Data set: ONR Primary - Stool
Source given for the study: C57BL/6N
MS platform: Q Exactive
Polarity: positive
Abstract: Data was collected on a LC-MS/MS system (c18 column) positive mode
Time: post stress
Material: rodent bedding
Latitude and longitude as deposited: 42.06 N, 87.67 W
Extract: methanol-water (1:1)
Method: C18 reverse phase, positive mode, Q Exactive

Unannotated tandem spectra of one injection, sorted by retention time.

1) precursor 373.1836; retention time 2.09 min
dominant (above 33% of base peak) at m/z 373.183.
intermediate (8-33%) at m/z 197.078.
minor (below 8%) at m/z 129.916 163.038 217.120 273.272.

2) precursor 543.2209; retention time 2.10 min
dominant (above 33% of base peak) at m/z 177.055.
intermediate (8-33%) at m/z 145.028 265.155.
minor (below 8%) at m/z 127.039 178.058 248.129 333.890 543.216.

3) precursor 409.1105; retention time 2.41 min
dominant (above 33% of base peak) at m/z 409.110.
minor (below 8%) at m/z 72.081 177.055 185.041 201.054 203.052 229.120 267.101 293.081 301.694 364.070 392.149.

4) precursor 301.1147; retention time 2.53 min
dominant (above 33% of base peak) at m/z 301.115.
intermediate (8-33%) at m/z 193.086 211.097.
minor (below 8%) at m/z 56.912 59.011 66.946 70.065 147.893 151.075 177.055 178.058 201.008 219.018 223.038 231.976 241.086 248.074 250.061 255.121 257.080 269.081.

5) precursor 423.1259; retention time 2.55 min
dominant (above 33% of base peak) at m/z 423.124.
intermediate (8-33%) at m/z 177.054.
minor (below 8%) at m/z 136.075 307.977.

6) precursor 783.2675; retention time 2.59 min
dominant (above 33% of base peak) at m/z 232.071 395.130.
intermediate (8-33%) at m/z 185.042 205.047 233.078 783.263.
minor (below 8%) at m/z 161.125 191.009 489.036 523.452 696.312 743.220.

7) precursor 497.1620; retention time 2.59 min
dominant (above 33% of base peak) at m/z 497.163.
intermediate (8-33%) at m/z 295.059 323.055.
minor (below 8%) at m/z 68.074 87.942 135.052 149.976 208.871 238.252 249.054 267.065 277.050.

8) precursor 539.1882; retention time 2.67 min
dominant (above 33% of base peak) at m/z 175.036 539.189.
intermediate (8-33%) at m/z 201.055.
minor (below 8%) at m/z 115.907 147.043 149.059 152.089 167.070 177.054 191.070 321.769.

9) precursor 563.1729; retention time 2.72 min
dominant (above 33% of base peak) at m/z 563.173.
intermediate (8-33%) at m/z 205.047 251.088.
minor (below 8%) at m/z 52.921 55.076 122.114 131.034 177.054 215.097 250.081 304.361 335.071 439.500 546.508.

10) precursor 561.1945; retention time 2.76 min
dominant (above 33% of base peak) at m/z 202.060 561.199.
intermediate (8-33%) at m/z 113.021 185.042 201.037 203.051 351.120.
minor (below 8%) at m/z 83.010 95.010 122.939 144.004 156.111 233.208 365.120 425.321 468.171 495.415.

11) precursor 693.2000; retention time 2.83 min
dominant (above 33% of base peak) at m/z 192.039 693.191.
intermediate (8-33%) at m/z 355.099 410.198 531.145.
minor (below 8%) at m/z 56.073 156.845 177.015 453.776 638.567 670.409.

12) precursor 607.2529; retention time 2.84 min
dominant (above 33% of base peak) at m/z 177.055 181.049 205.047.
intermediate (8-33%) at m/z 121.028 163.039 206.050 234.113 265.155 267.085.
minor (below 8%) at m/z 124.980 145.028 151.038 248.127 325.093.

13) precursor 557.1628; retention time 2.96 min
dominant (above 33% of base peak) at m/z 557.167.
intermediate (8-33%) at m/z 479.094 521.103 539.116.
minor (below 8%) at m/z 101.104 160.150 167.803 227.849 497.100 503.099.

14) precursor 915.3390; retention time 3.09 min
dominant (above 33% of base peak) at m/z 151.039 177.054.
intermediate (8-33%) at m/z 145.028 265.155.
minor (below 8%) at m/z 53.931 58.061 67.997 193.100 223.251 341.064 473.253.

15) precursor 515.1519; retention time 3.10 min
dominant (above 33% of base peak) at m/z 151.039 177.055 320.086 515.151.
intermediate (8-33%) at m/z 137.060 149.059 205.047 273.112 321.094.
minor (below 8%) at m/z 134.857 145.028 178.059 187.037 201.054 213.052 213.091 231.064 271.099 291.082 323.055.

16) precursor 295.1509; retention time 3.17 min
dominant (above 33% of base peak) at m/z 153.018 205.049 249.075.
intermediate (8-33%) at m/z 151.039 250.079 295.151.
minor (below 8%) at m/z 81.034 109.028 206.053 231.064.

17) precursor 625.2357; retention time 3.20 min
dominant (above 33% of base peak) at m/z 463.183 625.236.
intermediate (8-33%) at m/z 175.036 464.186.
minor (below 8%) at m/z 151.039 177.054 317.066.

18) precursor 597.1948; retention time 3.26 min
dominant (above 33% of base peak) at m/z 205.047.
intermediate (8-33%) at m/z 163.039 219.062 597.196.
minor (below 8%) at m/z 90.043 147.044 161.060 171.917 177.054 273.075 338.039 410.737 531.636.

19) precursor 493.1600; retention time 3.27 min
dominant (above 33% of base peak) at m/z 331.081 493.157.
intermediate (8-33%) at m/z 332.085.
minor (below 8%) at m/z 85.029 131.049 137.059 165.054 207.064 315.049 316.057 331.041 339.139 478.664.

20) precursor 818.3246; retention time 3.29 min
dominant (above 33% of base peak) at m/z 177.055 209.081.
intermediate (8-33%) at m/z 121.065 149.060 153.091 181.086.
minor (below 8%) at m/z 66.981 68.978 74.977 93.033 102.000 106.041 145.029 147.044 163.039 178.058 205.048 206.136 263.210 565.484 630.846 762.681.

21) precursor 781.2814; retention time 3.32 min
dominant (above 33% of base peak) at m/z 177.055 309.075.
intermediate (8-33%) at m/z 145.028 425.171.
minor (below 8%) at m/z 72.081 178.058 231.029 248.128 265.154 283.095 310.078 337.069 337.106 355.081 397.175.

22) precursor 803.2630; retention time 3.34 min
dominant (above 33% of base peak) at m/z 163.039 177.055.
intermediate (8-33%) at m/z 145.028 287.135.
minor (below 8%) at m/z 87.990 95.060 102.852 147.044 149.061 181.085 413.122 536.226 689.645.

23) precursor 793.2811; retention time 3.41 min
dominant (above 33% of base peak) at m/z 177.055 309.075.
intermediate (8-33%) at m/z 145.028 397.175 425.173.
minor (below 8%) at m/z 72.081 178.058 231.029 248.128 265.154 283.095 310.078 311.090 327.085 337.070 355.081 601.215.

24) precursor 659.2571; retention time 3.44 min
dominant (above 33% of base peak) at m/z 659.259.
intermediate (8-33%) at m/z 177.055.
minor (below 8%) at m/z 54.958 70.054 144.041 145.028 147.043 242.078 256.096.

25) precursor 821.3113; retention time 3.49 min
dominant (above 33% of base peak) at m/z 177.055.
intermediate (8-33%) at m/z 205.047 213.128 265.154.
minor (below 8%) at m/z 52.939 67.061 72.081 91.914 145.029 165.026 175.037 206.050 214.131 215.144 248.127 316.218 385.123 524.682.

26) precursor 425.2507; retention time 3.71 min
dominant (above 33% of base peak) at m/z 425.250.
intermediate (8-33%) at m/z 323.090 351.087.
minor (below 8%) at m/z 137.059 177.054 209.761 286.708 292.073 295.098 307.095 308.066 324.094 352.091 376.111.

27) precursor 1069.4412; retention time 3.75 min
dominant (above 33% of base peak) at m/z 433.173 659.258.
intermediate (8-33%) at m/z 434.177.
minor (below 8%) at m/z 461.167 463.184 660.263.

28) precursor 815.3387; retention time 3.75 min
dominant (above 33% of base peak) at m/z 177.055 331.081.
intermediate (8-33%) at m/z 137.060 145.029 265.154.
minor (below 8%) at m/z 72.081 89.107 97.028 147.044 178.058 231.065 248.128 332.084 353.102 355.117 463.180.

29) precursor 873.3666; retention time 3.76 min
dominant (above 33% of base peak) at m/z 433.173 463.183.
intermediate (8-33%) at m/z 434.176 464.187.

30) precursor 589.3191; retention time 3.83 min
dominant (above 33% of base peak) at m/z 589.319.
intermediate (8-33%) at m/z 147.044 177.055.
minor (below 8%) at m/z 119.049 133.027 145.028 148.047 151.038 211.995 212.979.

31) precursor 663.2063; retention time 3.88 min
dominant (above 33% of base peak) at m/z 147.044 323.091.
intermediate (8-33%) at m/z 163.039 177.054 221.081.
minor (below 8%) at m/z 119.050 120.057 145.029 148.048 263.071 324.094 589.169.

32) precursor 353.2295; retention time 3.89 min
dominant (above 33% of base peak) at m/z 177.054 353.229.
intermediate (8-33%) at m/z 145.028 167.071 191.069 259.060 279.192 321.112.
minor (below 8%) at m/z 69.070 70.073 79.054 95.085 118.074 151.038 178.059 192.077 235.168 289.085 293.081 321.041 321.075 325.109.

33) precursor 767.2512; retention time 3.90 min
dominant (above 33% of base peak) at m/z 163.039 177.054.
intermediate (8-33%) at m/z 145.029 147.044 164.042 178.059 216.039 265.156 377.089 734.649 737.010.
minor (below 8%) at m/z 268.281 355.179.

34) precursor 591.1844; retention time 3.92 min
dominant (above 33% of base peak) at m/z 591.183.
intermediate (8-33%) at m/z 147.044 177.055.
minor (below 8%) at m/z 59.087 75.922 151.039 295.088 394.100 452.540.

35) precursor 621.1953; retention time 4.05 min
dominant (above 33% of base peak) at m/z 137.060 145.028 177.055 621.194.
intermediate (8-33%) at m/z 147.044 178.058 193.050 314.077 329.101 424.111 445.197.
minor (below 8%) at m/z 72.081 175.037 215.066 232.070 285.700 297.078 301.106 357.095 367.119 428.169 600.460.

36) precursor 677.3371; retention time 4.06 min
dominant (above 33% of base peak) at m/z 177.055 497.272.
intermediate (8-33%) at m/z 145.028 147.044 331.080 332.085 333.086 515.283 677.336.
minor (below 8%) at m/z 129.018 137.842 178.057 195.069 301.106 321.097 337.234 375.133 419.775.

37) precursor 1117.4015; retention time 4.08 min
dominant (above 33% of base peak) at m/z 177.055.
intermediate (8-33%) at m/z 145.028 265.154 441.202.
minor (below 8%) at m/z 178.058 248.128 291.133 321.096.

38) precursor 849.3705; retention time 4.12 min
dominant (above 33% of base peak) at m/z 147.044 177.055 323.091 439.186.
intermediate (8-33%) at m/z 145.029 411.191.
minor (below 8%) at m/z 53.961 163.038 201.054 234.901 248.128 256.058 291.064 422.159 440.190 598.884 617.707.

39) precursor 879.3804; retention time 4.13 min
dominant (above 33% of base peak) at m/z 177.055.
intermediate (8-33%) at m/z 145.028 323.091 439.186.
minor (below 8%) at m/z 72.081 117.034 178.058 201.054 248.128 256.060 291.065 324.095 411.191 422.160 440.188 615.232.

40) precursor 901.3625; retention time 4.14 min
dominant (above 33% of base peak) at m/z 137.069 199.036 242.080 256.094 287.137 331.057 345.072 487.184 595.205 901.365.
intermediate (8-33%) at m/z 106.027 177.054 200.043 228.064 243.086 313.115 419.158 433.177 572.224 577.190 596.214 609.222.

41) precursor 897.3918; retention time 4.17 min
dominant (above 33% of base peak) at m/z 177.055.
intermediate (8-33%) at m/z 145.028 175.039 325.107 413.206 439.186.
minor (below 8%) at m/z 72.081 133.028 149.060 178.058 201.055 265.154 291.133 351.085.

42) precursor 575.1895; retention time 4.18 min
dominant (above 33% of base peak) at m/z 137.060 147.044 221.081.
intermediate (8-33%) at m/z 177.054 311.126.
minor (below 8%) at m/z 114.081 127.040 145.029 189.809 384.678 391.253 450.232 575.197.

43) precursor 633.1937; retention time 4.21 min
dominant (above 33% of base peak) at m/z 177.054 633.196.
intermediate (8-33%) at m/z 145.029 147.044.
minor (below 8%) at m/z 54.032 60.956 63.992 92.061 140.068 178.058 219.861 250.905 265.154 338.932 351.088 367.179 439.182 447.995 583.106.

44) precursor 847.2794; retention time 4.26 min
dominant (above 33% of base peak) at m/z 177.054 205.047.
intermediate (8-33%) at m/z 145.028 227.106 245.117 265.154.
minor (below 8%) at m/z 117.033 147.044 178.056 248.127 278.247 285.976 428.473 441.198 447.157 540.406 696.852.

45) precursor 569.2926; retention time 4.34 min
dominant (above 33% of base peak) at m/z 147.044 569.294.
intermediate (8-33%) at m/z 181.050 349.071.
minor (below 8%) at m/z 72.081 137.059 158.020 177.055 193.965 197.891 233.125 436.525 473.917 483.218.

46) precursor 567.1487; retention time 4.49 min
dominant (above 33% of base peak) at m/z 314.078 315.085 432.084.
intermediate (8-33%) at m/z 107.049 313.071 433.088 475.103.
minor (below 8%) at m/z 123.044 131.049 133.028 137.060 147.044 151.039 153.018 316.089 329.065 341.065.

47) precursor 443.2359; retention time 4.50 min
dominant (above 33% of base peak) at m/z 145.028 177.055 178.058 308.068 351.087 369.194.
intermediate (8-33%) at m/z 79.059 137.060 146.031 147.044 263.068 265.154 266.157 269.105 308.099 323.090 387.206.

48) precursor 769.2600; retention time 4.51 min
dominant (above 33% of base peak) at m/z 137.059 145.028 177.055.
intermediate (8-33%) at m/z 147.044 205.047 341.067 477.118.
minor (below 8%) at m/z 84.011 175.036 178.057 221.080 313.070 462.093 593.211.

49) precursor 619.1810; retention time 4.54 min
dominant (above 33% of base peak) at m/z 147.044 177.054 230.055 249.073.
intermediate (8-33%) at m/z 145.028 179.070 231.061 248.064 393.095 619.176.
minor (below 8%) at m/z 91.054 176.044 181.050 185.822 186.028 250.077 305.079 308.062 365.101.

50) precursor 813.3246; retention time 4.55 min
dominant (above 33% of base peak) at m/z 147.044 177.054.
intermediate (8-33%) at m/z 119.049 145.028 175.039 213.055 335.090 367.118.
minor (below 8%) at m/z 70.065 72.081 137.060 148.047 167.070 173.059 178.060 191.068 192.078 207.067 209.083 265.153 291.132 323.090.

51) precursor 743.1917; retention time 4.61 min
dominant (above 33% of base peak) at m/z 147.044.
intermediate (8-33%) at m/z 119.049 221.080 477.118.
minor (below 8%) at m/z 91.054 137.060 148.047 177.053 181.049 205.047 207.065 312.091 505.105.

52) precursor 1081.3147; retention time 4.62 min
dominant (above 33% of base peak) at m/z 145.028 177.055.
intermediate (8-33%) at m/z 147.044 199.037 343.078.
minor (below 8%) at m/z 57.950 73.075 109.028 161.061 290.758 395.114 751.383 1068.067.

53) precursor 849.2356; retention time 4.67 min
dominant (above 33% of base peak) at m/z 147.044 221.081.
intermediate (8-33%) at m/z 243.063 261.072.
minor (below 8%) at m/z 119.049 148.047 177.055 222.084.

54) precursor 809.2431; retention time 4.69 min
dominant (above 33% of base peak) at m/z 147.044.
intermediate (8-33%) at m/z 119.049 221.081 323.091.
minor (below 8%) at m/z 120.057 148.047 263.070 291.065.

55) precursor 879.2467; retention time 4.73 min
dominant (above 33% of base peak) at m/z 147.044 177.054.
intermediate (8-33%) at m/z 145.028 221.080 251.091.
minor (below 8%) at m/z 68.931 148.048 149.060 178.058 252.774 265.154 273.073 291.132 323.093 325.108 351.087 429.908 612.485.

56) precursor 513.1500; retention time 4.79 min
dominant (above 33% of base peak) at m/z 147.044 321.111 349.107.
intermediate (8-33%) at m/z 291.064 306.088 350.109.
minor (below 8%) at m/z 92.056 98.108 109.101 119.049 177.055 196.933 199.893 270.331 289.086 380.994 501.447.

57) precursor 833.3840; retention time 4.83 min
dominant (above 33% of base peak) at m/z 177.054 213.127 265.154.
intermediate (8-33%) at m/z 145.028 441.202.
minor (below 8%) at m/z 147.043 152.037 178.058 185.097 211.111 248.127 375.178.

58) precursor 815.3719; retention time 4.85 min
dominant (above 33% of base peak) at m/z 177.055 213.127 265.154.
intermediate (8-33%) at m/z 145.028 147.044 178.057 205.047 211.112.
minor (below 8%) at m/z 65.080 89.002 248.127 266.158 441.202 573.135 779.298.

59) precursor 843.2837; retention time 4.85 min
dominant (above 33% of base peak) at m/z 205.047 232.070.
intermediate (8-33%) at m/z 147.044 175.036 221.080 395.109 471.161.
minor (below 8%) at m/z 67.053 189.236 198.242 204.040 206.051 218.056 230.054 231.062 236.104 245.079 259.095 421.041 481.445 683.525.

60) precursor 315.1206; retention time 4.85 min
dominant (above 33% of base peak) at m/z 283.096 315.121.
intermediate (8-33%) at m/z 161.060 223.076 255.101 284.101.
minor (below 8%) at m/z 69.982 71.086 93.070 137.060 165.072 167.085 195.081 215.019 239.064 251.070 287.057 296.230 300.064.

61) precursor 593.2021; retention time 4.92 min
dominant (above 33% of base peak) at m/z 147.044 191.070 301.106 561.180.
intermediate (8-33%) at m/z 103.054 119.049 131.049 132.057 148.048 151.039 161.060 163.075 167.070 175.076 177.054 179.034 181.049 192.077 207.065 269.079 329.101 593.204.

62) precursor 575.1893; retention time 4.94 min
dominant (above 33% of base peak) at m/z 161.060 193.086.
intermediate (8-33%) at m/z 105.070 133.065 147.044 191.070 205.047 215.068 411.141.
minor (below 8%) at m/z 115.054 162.063 179.070 184.050 185.057 186.029 204.040 219.063 230.055.

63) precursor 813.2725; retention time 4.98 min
dominant (above 33% of base peak) at m/z 131.049 147.044.
intermediate (8-33%) at m/z 103.054 161.060 163.075 207.065.
minor (below 8%) at m/z 94.950 119.049 151.075 175.036 177.055 189.052 205.048 791.995.
